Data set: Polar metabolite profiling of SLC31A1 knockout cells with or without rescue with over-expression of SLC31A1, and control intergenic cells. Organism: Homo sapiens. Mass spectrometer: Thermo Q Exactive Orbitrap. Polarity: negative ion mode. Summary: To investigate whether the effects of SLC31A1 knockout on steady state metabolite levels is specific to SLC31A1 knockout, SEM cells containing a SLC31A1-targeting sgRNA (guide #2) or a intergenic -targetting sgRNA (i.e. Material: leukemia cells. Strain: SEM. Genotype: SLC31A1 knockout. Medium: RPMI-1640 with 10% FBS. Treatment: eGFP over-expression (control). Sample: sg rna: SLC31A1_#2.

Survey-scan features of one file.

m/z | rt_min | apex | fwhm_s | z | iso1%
94.981 | 0.43 | 1.8e7 | 6 | - | -
94.981 | 0.55 | 1.8e7 | 12 | - | -
106.041 | 0.58 | 4.7e6 | 10 | 1 | 5
106.041 | 0.72 | 4.2e6 | 7 | - | -
94.981 | 0.92 | 1.8e7 | 7 | - | -
94.981 | 1.11 | 1.9e7 | 13 | - | -
94.981 | 1.32 | 2.0e7 | 10 | - | -
106.041 | 1.46 | 4.2e6 | 6 | - | -
172.958 | 1.46 | 3.8e6 | 6 | - | -
94.981 | 1.49 | 2.1e7 | 22 | - | -
885.551 | 1.62 | 1.6e7 | 17 | 1 | 53
789.550 | 1.65 | 4.3e6 | 24 | 1 | 42
339.200 | 1.67 | 4.6e7 | 12 | 1 | 21
846.588 | 1.67 | 4.2e6 | 33 | - | -
325.184 | 1.69 | 2.4e8 | 13 | 1 | 19
311.169 | 1.70 | 3.6e8 | 13 | 1 | 19
788.547 | 1.70 | 9.7e6 | 24 | - | -
323.169 | 1.72 | 3.7e6 | 14 | - | -
374.245 | 1.72 | 2.3e7 | 16 | 1 | 23
313.175 | 1.74 | 6.4e6 | 14 | - | -
299.947 | 1.74 | 4.2e6 | 8 | - | -
297.153 | 1.75 | 2.4e8 | 13 | 1 | 16
283.264 | 1.75 | 1.5e7 | 16 | 1 | 23
749.189 | 1.75 | 1.3e7 | 14 | 1 | 41
820.572 | 1.75 | 7.9e6 | 33 | 1 | 48
298.943 | 1.78 | 1.1e8 | 8 | - | -
735.174 | 1.78 | 2.7e7 | 14 | 1 | 38
255.233 | 1.78 | 2.7e7 | 14 | 1 | 19
721.158 | 1.78 | 1.9e7 | 13 | 1 | 35
435.958 | 1.78 | 7.8e6 | 11 | - | -
309.153 | 1.78 | 6.1e6 | 13 | 1 | 17
300.939 | 1.78 | 5.5e6 | 9 | - | -
283.138 | 1.78 | 4.3e6 | 11 | 1 | 17
249.153 | 1.78 | 3.9e6 | 12 | 1 | 16
422.973 | 1.80 | 4.6e6 | 13 | - | -
454.969 | 1.80 | 1.3e7 | 13 | 1 | 18
347.035 | 1.80 | 1.1e7 | 12 | 1 | 18
850.001 | 1.80 | 6.3e6 | 13 | - | -
379.032 | 1.80 | 4.9e6 | 12 | - | -
423.027 | 1.80 | 4.6e6 | 12 | - | -
